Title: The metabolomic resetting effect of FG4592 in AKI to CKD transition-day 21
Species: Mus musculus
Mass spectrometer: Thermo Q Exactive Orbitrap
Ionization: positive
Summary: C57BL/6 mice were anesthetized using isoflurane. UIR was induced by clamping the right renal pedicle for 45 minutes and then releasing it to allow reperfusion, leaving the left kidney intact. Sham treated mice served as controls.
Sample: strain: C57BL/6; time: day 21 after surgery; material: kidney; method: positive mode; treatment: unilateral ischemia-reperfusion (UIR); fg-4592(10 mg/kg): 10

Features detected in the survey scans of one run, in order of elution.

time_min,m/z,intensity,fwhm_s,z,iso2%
1.19,147.0,1.5e6,8,1,-
1.19,83.0,1.5e6,5,-,-
1.19,88.0,1.4e6,5,1,-
1.19,87.0,1.4e6,6,-,-
1.19,162.0,1.4e6,6,-,-
1.19,235.0,1.3e6,5,-,-
1.19,185.0,1.2e6,6,-,-
1.19,139.0,1.2e6,6,-,-
1.19,116.0,1.1e6,6,-,-
1.19,91.5,1.1e6,5,-,-
1.19,217.0,1.1e6,7,-,-
1.19,151.1,9.6e5,5,-,-
1.19,281.0,9.2e5,5,-,-
1.19,149.6,9.0e5,4,-,-
1.19,267.0,8.9e5,5,-,-
1.19,168.0,8.6e5,5,-,-
1.19,186.1,8.4e5,5,-,-
1.19,150.0,8.2e5,4,1,-
1.19,133.0,7.8e5,6,-,-
1.19,298.2,7.0e5,8,-,-
1.19,221.1,6.8e5,35,-,-
1.19,120.0,6.7e5,6,-,-
1.19,304.1,6.3e5,5,-,-
1.19,151.0,5.5e5,6,-,-
1.19,92.5,4.4e5,5,-,-
1.19,365.1,4.4e5,5,-,-
1.19,127.0,4.4e5,8,-,-
1.19,102.5,4.3e5,5,-,-
1.19,126.6,3.9e5,5,-,-
1.19,170.0,3.8e5,6,-,-
1.19,119.5,3.5e5,5,-,-
1.19,145.0,3.5e5,8,-,-
1.19,202.0,3.5e5,6,-,-
1.19,255.9,3.0e5,5,-,-
1.19,183.0,2.6e5,7,-,-
1.19,217.2,2.3e5,8,-,-
1.19,139.0,2.1e5,5,-,-
1.21,141.1,2.8e6,7,1,26
1.21,235.2,1.1e6,6,-,-
1.21,219.0,9.3e5,8,-,-
1.21,136.1,7.1e5,12,-,-
1.21,138.1,5.9e5,6,-,-
1.21,208.0,3.0e5,13,-,-
1.21,158.1,2.6e5,20,-,-
1.23,150.0,2.0e6,11,1,24
1.23,123.1,1.4e6,11,-,-
1.23,215.1,1.4e6,8,-,-
1.23,84.0,9.1e5,8,-,-
1.23,114.1,5.2e5,7,-,-
1.23,138.1,5.1e5,9,-,-
1.23,237.2,4.5e5,15,-,-
1.23,120.0,3.0e5,46,-,-
1.26,128.1,2.6e6,7,-,-
1.26,161.1,2.5e6,5,1,-
1.26,104.1,1.3e6,10,-,-
1.26,143.0,1.2e6,11,-,-
1.26,342.1,9.8e5,4,-,-
1.26,199.2,9.0e5,8,-,-
1.26,115.0,8.6e5,11,-,-
1.26,111.1,8.1e5,6,-,-
1.26,286.1,7.8e5,5,-,-
1.26,151.1,7.4e5,7,-,-
1.26,145.1,5.9e5,18,-,-
1.26,137.6,4.8e5,5,-,-
1.26,429.2,4.2e5,5,-,-
1.26,222.1,3.2e5,7,-,-
1.26,231.0,3.1e5,12,-,-
1.26,85.0,2.2e5,11,-,-
1.26,204.1,1.7e5,5,-,-
1.28,155.1,2.8e6,4,-,-
1.28,137.1,1.8e6,6,-,-
1.28,157.1,1.2e6,4,-,-
1.28,123.1,1.1e6,8,-,-
1.28,163.1,8.6e5,4,-,-
1.28,146.1,8.4e5,11,-,-
1.28,120.1,8.1e5,7,-,-
1.28,296.2,7.3e5,4,-,-
1.28,175.1,6.3e5,12,-,-
1.28,317.1,4.4e5,7,-,-
1.28,168.1,2.2e5,7,-,-
1.30,178.1,3.0e6,9,-,-
1.30,223.0,3.0e6,5,1,-
1.30,193.0,2.9e6,5,-,-
1.30,189.2,2.7e6,4,-,-
1.30,359.0,2.3e6,4,-,-
1.30,159.0,2.0e6,5,-,-
1.30,107.0,1.8e6,7,-,-
1.30,239.2,1.6e6,8,1,-
1.30,185.1,1.4e6,5,-,-
1.30,275.1,1.4e6,5,-,-
1.30,343.0,1.1e6,8,-,-
1.30,115.1,1.1e6,5,-,-
1.30,209.0,9.8e5,7,-,-
1.30,291.0,8.5e5,4,-,-
1.30,209.1,7.1e5,7,-,-
1.30,249.1,5.8e5,7,-,-
1.30,333.1,3.7e5,7,-,-
1.33,378.9,2.4e6,4,-,-
1.33,310.9,2.1e6,5,-,-
1.33,200.0,2.1e6,5,-,-
